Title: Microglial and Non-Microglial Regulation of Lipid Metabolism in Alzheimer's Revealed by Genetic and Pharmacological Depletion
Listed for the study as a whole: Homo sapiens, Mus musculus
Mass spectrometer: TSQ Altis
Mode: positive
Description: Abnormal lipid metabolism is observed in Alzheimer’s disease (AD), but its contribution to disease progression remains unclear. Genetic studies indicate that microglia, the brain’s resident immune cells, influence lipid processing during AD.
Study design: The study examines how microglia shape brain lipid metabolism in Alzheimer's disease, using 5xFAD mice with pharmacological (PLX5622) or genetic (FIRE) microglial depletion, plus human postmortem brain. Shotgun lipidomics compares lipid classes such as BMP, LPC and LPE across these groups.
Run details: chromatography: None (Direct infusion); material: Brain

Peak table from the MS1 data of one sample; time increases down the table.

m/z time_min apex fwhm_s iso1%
920.6 6.49 4.1e5 11 -
648.5 6.49 3.8e5 13 -
803.0 6.49 3.6e5 7 -
913.6 6.49 3.2e5 11 -
684.4 6.50 7.3e5 3 -
652.9 6.50 3.1e5 11 -
601.3 6.51 7.0e5 11 59
776.6 6.51 4.6e5 8 -
752.3 6.55 3.9e5 6 -
733.5 6.55 3.1e5 6 -
805.1 6.58 4.2e5 6 -
827.3 6.58 3.1e5 16 -
647.9 6.59 3.4e5 11 -
730.5 6.59 3.1e5 67 -
911.9 6.59 3.0e5 8 -
928.9 6.61 6.0e5 5 -
617.4 6.61 4.6e5 10 -
629.5 6.62 3.3e5 38 -
700.6 6.62 3.3e5 10 -
626.2 6.62 3.1e5 11 -
640.2 6.63 4.8e5 6 -
642.8 6.63 3.9e5 13 -
760.1 6.63 3.5e5 8 -
702.9 6.63 3.2e5 22 -
876.2 6.63 3.0e5 6 -
780.4 6.65 1.3e6 10 -
777.2 6.66 3.4e5 10 -
623.2 6.67 3.9e5 14 -
622.6 6.67 3.6e5 9 -
711.5 6.69 6.4e5 6 -
746.7 6.69 6.3e5 9 -
884.8 6.69 3.7e5 7 -
649.4 6.69 3.5e5 45 -
630.3 6.70 6.5e5 3 -
748.8 6.71 3.5e5 10 -
669.0 6.71 3.4e5 3 -
639.3 6.73 8.1e5 8 -
874.4 6.73 4.3e5 41 -
641.8 6.73 3.6e5 6 -
750.8 6.73 3.1e5 15 -
